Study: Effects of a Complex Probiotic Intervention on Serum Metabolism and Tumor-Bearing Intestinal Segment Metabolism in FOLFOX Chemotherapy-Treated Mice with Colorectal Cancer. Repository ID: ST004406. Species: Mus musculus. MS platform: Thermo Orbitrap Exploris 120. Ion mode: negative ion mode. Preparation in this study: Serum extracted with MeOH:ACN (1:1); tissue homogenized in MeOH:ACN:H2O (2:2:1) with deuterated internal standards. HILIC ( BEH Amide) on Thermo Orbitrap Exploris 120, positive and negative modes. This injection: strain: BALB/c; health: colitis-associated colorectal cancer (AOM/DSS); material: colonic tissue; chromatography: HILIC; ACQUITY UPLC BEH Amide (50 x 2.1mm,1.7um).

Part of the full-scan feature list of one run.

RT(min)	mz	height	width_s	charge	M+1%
3.68	362.084	2.1e5	3	-	-
3.68	586.084	2.0e5	3	-	-
3.68	502.102	2.0e5	3	-	-
3.68	165.040	2.0e5	9	-	-
3.68	481.006	1.6e5	2	-	-
3.68	159.029	1.6e5	5	-	-
3.68	177.040	1.5e5	7	-	-
3.68	232.045	1.5e5	5	-	-
3.68	566.169	1.4e5	3	-	-
3.68	473.237	1.4e5	3	-	-
3.68	135.030	1.3e5	12	-	-
3.68	356.993	1.3e5	3	-	-
3.68	518.076	1.3e5	3	-	-
3.69	154.062	6.2e5	7	-	-
3.69	402.163	5.3e5	3	-	-
3.69	737.222	4.1e5	3	-	-
3.69	420.100	3.9e5	3	-	-
3.69	739.201	3.8e5	3	-	-
3.69	677.201	3.6e5	3	-	-
3.69	338.097	3.6e5	3	-	-
3.69	388.147	3.6e5	3	-	-
3.69	197.021	2.8e5	3	-	-
3.69	484.166	2.0e5	3	-	-
3.69	458.126	2.0e5	3	-	-
3.69	267.024	1.8e5	3	-	-
3.69	152.995	1.6e5	6	-	-
3.69	483.095	1.5e5	3	-	-
3.69	255.983	1.5e5	3	-	-
3.69	247.129	1.4e5	3	-	-
3.69	470.150	1.3e5	3	-	-
3.70	171.006	1.2e6	3	-	-
3.70	428.107	1.1e6	3	-	-
3.70	595.199	8.0e5	3	-	-
3.70	657.198	6.7e5	3	1	47
3.70	211.996	5.6e5	3	-	-
3.70	414.092	5.0e5	3	-	-
3.70	318.095	4.2e5	3	-	-
3.70	400.097	4.0e5	3	-	-
3.70	123.902	3.6e5	91	-	-
3.70	576.192	3.5e5	3	-	-
3.70	597.178	3.2e5	3	-	-
3.70	187.108	3.2e5	3	-	-
3.70	274.990	2.8e5	5	-	-
3.70	253.049	2.8e5	4	-	-
3.70	317.001	2.7e5	3	-	-
3.70	279.024	2.6e5	3	-	-
3.70	679.181	2.2e5	3	-	-
3.70	354.071	2.2e5	4	-	-
3.70	361.136	2.1e5	3	-	-
3.70	436.074	2.0e5	3	-	-
3.70	192.987	1.7e5	3	-	-
3.71	302.100	9.4e5	3	-	-
3.71	180.054	4.7e5	3	-	-
3.71	431.189	4.4e5	3	-	-
3.71	114.019	4.1e5	5	-	-
3.71	131.082	3.3e5	3	-	-
3.71	210.053	3.1e5	3	-	-
3.71	228.063	3.1e5	3	-	-
3.71	156.005	1.7e5	55	-	-
3.72	147.029	1.5e6	5	1	5
3.72	146.965	1.3e6	3	-	-
3.72	324.092	6.6e5	3	1	15
3.72	431.142	4.7e5	4	-	-
3.72	130.050	4.0e5	3	-	-
3.72	345.094	2.0e5	3	-	-
3.72	85.029	1.8e5	7	-	-
3.73	471.149	1.1e6	3	-	-
3.73	409.161	8.2e5	3	-	-
3.73	296.050	7.2e5	5	-	-
3.73	231.061	4.7e5	3	-	-
3.73	640.184	4.2e5	3	-	-
3.73	275.087	2.5e5	3	-	-
3.73	600.178	2.4e5	2	-	-
3.73	594.164	2.1e5	3	-	-
3.73	156.030	2.1e5	3	-	-
3.73	239.033	2.1e5	3	-	-
3.73	125.900	1.8e5	84	-	-
3.73	457.134	1.7e5	4	-	-
3.73	236.030	1.4e5	3	-	-
3.73	275.098	1.4e5	3	-	-
3.73	241.046	1.2e5	36	-	-
3.74	107.066	1.4e6	3	-	-
3.74	562.090	1.3e6	3	-	-
3.74	217.046	1.3e6	3	-	-
3.74	558.131	1.0e6	2	-	-
3.74	299.025	9.7e5	3	-	-
3.74	620.119	9.5e5	2	-	-
3.74	574.100	9.1e5	5	1	16
3.74	411.078	8.9e5	3	-	-
3.74	135.980	8.7e5	3	-	-
3.74	399.056	8.5e5	3	1	18
3.74	580.113	8.5e5	3	-	-
3.74	552.117	8.1e5	3	-	-
3.74	305.044	6.9e5	3	-	-
3.74	626.133	6.2e5	2	-	-
3.74	230.066	6.1e5	3	-	-
3.74	361.100	6.0e5	2	-	-
3.74	596.084	4.6e5	3	1	21
3.74	147.042	4.4e5	3	-	-
3.74	151.062	3.8e5	3	-	-
3.74	181.985	3.5e5	3	-	-
3.74	578.195	3.4e5	3	-	-
3.74	568.090	3.4e5	3	-	-
3.74	78.959	3.2e5	4	-	-
3.74	590.073	3.2e5	3	-	-
3.74	404.088	3.1e5	3	-	-
3.74	572.182	3.1e5	3	-	-
3.74	421.038	3.0e5	3	-	-
3.74	468.060	3.0e5	3	-	-
3.74	336.049	2.9e5	3	-	-
3.74	320.054	2.4e5	3	-	-
3.74	380.058	2.3e5	3	-	-
3.74	334.006	2.2e5	3	-	-
3.74	765.118	2.2e5	3	-	-
3.74	484.114	2.2e5	3	-	-
3.74	586.126	2.2e5	3	-	-
3.74	427.051	2.1e5	3	-	-
3.74	82.954	2.0e5	5	-	-
3.74	743.133	1.9e5	3	-	-
3.74	273.071	1.9e5	3	-	-
3.74	166.014	1.8e5	4	-	-
3.74	188.980	1.5e5	3	-	-
3.74	227.043	1.5e5	4	-	-
3.74	503.041	1.3e5	3	-	-
3.74	302.044	1.3e5	3	-	-
3.74	271.056	1.3e5	3	-	-
3.74	787.102	1.3e5	3	-	-
3.74	342.071	1.2e5	3	-	-
3.76	349.089	8.9e5	4	-	-
3.76	331.054	8.5e5	3	-	-
3.76	512.111	7.4e5	3	-	-
3.76	136.964	6.4e5	7	-	-
3.76	506.098	5.3e5	3	-	-
3.76	299.112	4.9e5	3	-	-
3.76	245.970	4.0e5	3	-	-
3.76	490.129	3.8e5	3	-	-
3.76	293.098	3.8e5	3	-	-
3.76	518.124	3.7e5	3	-	-
3.76	243.061	3.5e5	3	-	-
3.76	320.090	3.5e5	4	-	-
3.76	488.160	3.1e5	3	-	-
3.76	602.096	2.6e5	3	-	-
3.76	183.970	2.4e5	3	-	-
3.76	749.147	2.3e5	3	-	-
3.76	251.984	2.3e5	3	-	-
3.76	496.143	2.2e5	3	-	-
3.76	494.174	2.0e5	3	-	-
3.76	771.130	1.7e5	3	-	-
3.76	367.054	1.7e5	3	-	-
3.76	687.158	1.5e5	3	-	-
3.76	681.144	1.5e5	3	-	-
3.76	697.115	1.4e5	3	-	-
3.76	500.089	1.4e5	3	-	-
3.76	474.073	1.3e5	3	-	-
3.76	244.022	1.2e5	4	-	-
3.77	304.060	1.2e6	6	1	10
3.77	365.057	1.0e6	5	-	-
3.77	359.045	9.2e5	5	1	11
3.77	228.048	7.2e5	5	1	8
3.77	353.036	7.0e5	4	-	-
3.77	534.093	5.8e5	3	-	-
3.77	528.082	5.5e5	3	1	13
3.77	234.062	4.8e5	5	-	-
3.77	381.031	4.5e5	5	-	-
3.77	375.017	3.7e5	5	-	-
3.77	550.066	3.1e5	3	-	-
3.77	371.071	3.1e5	5	-	-
3.77	540.106	3.0e5	3	-	-
3.77	703.128	2.3e5	3	-	-
3.77	422.040	2.2e5	4	-	-
3.77	522.071	1.9e5	3	-	-
3.77	184.001	1.9e5	5	-	-
3.77	725.112	1.9e5	3	-	-
3.77	544.054	1.8e5	3	-	-
3.77	556.077	1.7e5	4	-	-
3.77	444.024	1.7e5	3	-	-
3.77	719.099	1.6e5	3	-	-
3.77	709.142	1.6e5	3	-	-
3.77	288.119	1.5e5	3	-	-
3.77	387.045	1.3e5	3	-	-
3.77	246.996	1.2e5	4	-	-
3.78	250.030	1.4e6	5	1	7
3.78	241.011	1.3e6	3	-	-
3.78	256.044	8.3e5	4	-	-
3.78	160.024	6.5e5	4	-	-
3.78	266.004	6.3e5	5	-	-
3.78	272.017	4.4e5	5	-	-
3.78	253.004	4.0e5	5	-	-
3.78	404.103	2.7e5	4	-	-
3.78	259.018	2.6e5	6	-	-
3.78	338.047	2.2e5	3	-	-
3.78	268.978	1.6e5	4	-	-
3.78	441.050	1.5e5	4	-	-
3.78	228.036	1.4e5	6	-	-
3.78	457.021	1.3e5	4	-	-
3.78	463.034	1.3e5	4	-	-
3.78	450.035	1.2e5	4	-	-
3.78	305.134	1.2e5	5	-	-
3.79	229.011	1.2e6	3	-	-
3.79	331.042	8.2e5	3	1	11
3.79	247.093	5.0e5	4	-	-
3.79	332.033	3.8e5	3	-	-
3.79	217.082	2.7e5	2	-	-
3.79	348.006	1.7e5	5	-	-
3.79	259.056	1.6e5	3	-	-
3.79	414.036	1.4e5	4	-	-
3.80	307.078	8.8e5	4	-	-
3.80	323.045	5.9e5	4	-	-
3.80	345.029	3.4e5	3	-	-
3.80	329.060	3.2e5	4	-	-
3.80	351.042	2.2e5	3	-	-
3.80	369.067	2.1e5	3	-	-
3.80	317.038	2.0e5	3	-	-
3.80	361.002	1.9e5	4	-	-
3.80	339.020	1.9e5	3	-	-
3.80	245.077	1.4e5	3	-	-
3.80	514.064	1.2e5	3	-	-
3.80	430.008	1.2e5	3	-	-
3.81	388.108	6.0e5	3	-	-
3.81	203.030	5.3e5	3	-	-
3.81	325.113	3.4e5	3	-	-
3.81	458.150	1.9e5	2	-	-
3.81	372.026	1.6e5	6	-	-
3.82	352.995	1.4e6	3	-	-
3.82	236.987	1.3e6	5	-	-
3.82	196.985	8.5e5	3	-	-
3.82	354.992	7.2e5	3	1	25
3.82	309.030	5.8e5	5	1	12
3.82	214.033	5.3e5	7	-	-
3.82	154.012	4.8e5	8	-	-
3.82	331.012	3.8e5	5	-	-
3.82	71.014	3.5e5	7	-	-
3.82	214.995	3.2e5	3	-	-
3.82	235.991	3.2e5	5	-	-
3.82	428.056	2.7e5	3	-	-
3.82	374.977	2.7e5	3	-	-
3.82	314.964	2.6e5	4	-	-
3.82	303.023	2.6e5	5	-	-
3.82	403.193	2.3e5	3	-	-
3.82	325.005	2.3e5	5	-	-
3.82	442.068	1.9e5	3	-	-
3.82	214.020	1.9e5	8	-	-
3.82	376.974	1.8e5	3	-	-
3.82	275.021	1.7e5	3	-	-
3.82	508.014	1.6e5	3	-	-
3.82	327.000	1.5e5	4	-	-
3.82	279.034	1.3e5	4	-	-
3.83	236.014	1.5e6	7	1	7
3.83	382.099	1.1e6	3	1	14
3.83	217.991	5.0e5	8	-	-
3.83	318.017	5.0e5	8	1	9
3.83	288.033	3.6e5	4	-	-
3.83	238.989	3.0e5	7	-	-
3.83	355.040	2.6e5	3	-	-
3.83	300.048	2.2e5	8	-	-
3.83	346.986	2.0e5	5	-	-
3.83	247.970	1.4e5	8	-	-
3.84	251.988	7.0e5	8	1	6
3.84	333.991	2.8e5	8	-	-
3.84	415.993	1.6e5	7	-	-
3.84	400.020	1.5e5	8	-	-
3.84	229.998	1.3e5	8	-	-
3.84	320.992	1.3e5	7	-	-
3.84	349.053	1.3e5	8	-	-
3.84	254.963	1.2e5	8	-	-
3.86	318.058	2.5e5	5	-	-
3.86	160.061	1.6e5	4	-	-
3.87	217.082	1.0e6	3	-	-
3.87	226.048	4.9e5	3	-	-
3.87	300.084	4.5e5	3	-	-
3.87	328.057	3.8e5	10	-	-
3.87	322.065	1.4e5	3	-	-
3.88	223.019	3.2e5	12	-	-
3.88	305.022	2.6e5	12	-	-
3.88	264.108	2.3e5	3	-	-
3.88	386.032	1.8e5	3	-	-
3.88	244.007	1.7e5	8	-	-
3.88	246.980	1.5e5	12	-	-
3.88	345.014	1.2e5	11	-	-
3.89	198.017	7.2e5	3	-	-
3.89	346.055	5.9e5	6	1	10
3.89	143.991	4.1e5	10	-	-
3.89	236.004	3.3e5	16	-	-
3.89	262.954	2.0e5	12	-	-
3.89	181.009	1.5e5	13	-	-
3.89	203.022	1.5e5	14	-	-
3.89	387.025	1.4e5	11	-	-
3.89	258.046	1.2e5	11	-	-
3.90	534.096	6.1e5	3	-	-
3.90	240.870	2.4e5	6	-	-
3.90	237.870	1.9e5	5	-	-
3.90	238.869	1.8e5	4	-	-
3.90	381.007	1.4e5	10	-	-
3.90	234.871	1.4e5	7	-	-
3.91	233.077	1.4e6	4	1	9
3.91	308.055	7.7e5	3	-	-
3.91	283.104	1.9e5	6	-	-
3.91	255.059	1.9e5	4	-	-
3.91	243.098	1.9e5	3	-	-
3.91	247.989	1.5e5	8	-	-
3.91	365.030	1.5e5	11	1	28
3.93	280.020	9.5e5	4	1	6
3.93	274.104	8.0e5	3	-	-
3.93	203.067	7.7e5	6	-	-
3.93	272.088	2.5e5	6	-	-
3.93	295.993	2.4e5	4	-	-
3.93	343.015	2.0e5	4	-	-
3.93	377.997	1.7e5	4	-	-
3.93	362.022	1.7e5	4	-	-
3.93	302.001	1.6e5	6	-	-
3.94	226.996	8.8e5	6	-	-
3.94	219.062	8.5e5	3	-	-
3.94	202.035	5.0e5	3	-	-
3.94	171.006	3.3e5	6	-	-
3.94	323.027	2.2e5	4	-	-
3.94	166.983	1.4e5	14	-	-
3.95	399.045	1.5e6	3	-	-
3.95	201.025	1.0e6	14	-	-
3.95	260.088	6.1e5	5	1	9
3.95	307.114	5.7e5	4	1	12
3.95	421.027	4.7e5	3	1	15
3.95	320.055	3.3e5	4	-	-
3.95	375.058	3.0e5	3	-	-
3.95	560.139	1.9e5	3	-	-
3.95	154.947	1.7e5	10	-	-
3.96	235.953	8.9e5	8	-	-
3.96	343.068	7.3e5	3	1	10
3.96	217.002	6.9e5	10	-	-
3.96	374.093	6.6e5	3	-	-
3.96	96.969	4.7e5	12	-	-
3.96	311.097	2.4e5	3	-	-
3.96	172.957	2.4e5	10	-	-
3.96	278.000	2.1e5	8	-	-
3.96	173.965	1.9e5	8	-	-
3.96	299.006	1.7e5	12	-	-
3.96	359.042	1.6e5	4	-	-
3.96	101.981	1.6e5	8	-	-
3.96	244.141	1.5e5	3	-	-
3.96	425.072	1.4e5	3	-	-
3.96	178.972	1.3e5	10	-	-
3.97	257.006	1.2e6	5	-	-
3.97	132.995	2.3e5	7	-	-
3.97	304.114	1.3e5	3	-	-
3.98	210.972	1.2e6	5	-	-
3.98	270.938	1.1e6	3	-	-
3.98	200.944	6.8e5	3	-	-
3.98	419.053	6.6e5	3	-	-
3.98	282.974	4.1e5	5	-	-
3.98	251.979	3.1e5	4	-	-
3.98	136.964	2.4e5	3	-	-
3.98	177.003	2.2e5	3	-	-
3.98	130.014	1.6e5	7	-	-
3.98	356.004	1.3e5	6	-	-
3.98	451.043	1.3e5	4	-	-
4.00	174.004	1.4e5	3	-	-
4.00	413.289	1.4e5	84	-	-
4.01	176.916	1.4e6	3	-	-
4.01	236.883	1.1e6	3	-	-
4.01	218.904	9.7e5	4	-	-
4.01	314.863	9.5e5	3	-	-
4.01	254.893	8.8e5	3	-	-
4.01	97.959	8.7e5	4	-	-
4.01	330.850	7.5e5	3	-	-
4.01	338.852	5.4e5	4	-	-
4.01	316.871	3.5e5	3	-	-
4.01	198.918	3.5e5	3	-	-
4.01	294.889	2.9e5	3	-	-
4.01	234.879	2.7e5	4	-	-
4.01	198.927	2.6e5	3	-	-
4.01	179.882	2.4e5	3	-	-
4.01	220.938	2.2e5	3	-	-
4.01	218.913	2.0e5	4	-	-
4.01	217.908	1.5e5	4	-	-
4.01	332.846	1.5e5	3	-	-
4.02	259.838	8.4e5	3	-	-
4.02	563.122	4.8e5	4	1	25
4.02	661.088	4.6e5	3	-	-
4.02	316.859	2.3e5	3	-	-
4.02	238.879	1.5e5	3	-	-
4.03	456.806	1.5e6	4	-	-
4.03	472.780	1.3e6	4	-	-
4.03	196.885	6.2e5	4	-	-
4.03	592.729	5.5e5	4	-	-
4.03	488.754	4.2e5	4	-	-
4.03	576.755	3.8e5	3	-	-
4.03	474.777	3.2e5	3	-	-
4.03	354.827	3.2e5	4	-	-
4.03	156.926	3.2e5	4	-	-
4.03	176.933	3.1e5	4	-	-
4.03	175.936	2.6e5	4	-	-
4.03	608.702	2.1e5	3	-	-
4.03	712.679	1.8e5	3	-	-
4.03	578.752	1.3e5	3	-	-
4.04	251.958	7.6e5	2	-	-
4.04	200.944	6.0e5	4	-	-
4.04	288.986	6.0e5	3	-	-
4.04	354.973	5.5e5	6	-	-
4.04	224.980	5.0e5	3	-	-
4.04	238.890	4.9e5	3	-	-
4.04	218.944	3.6e5	4	-	-
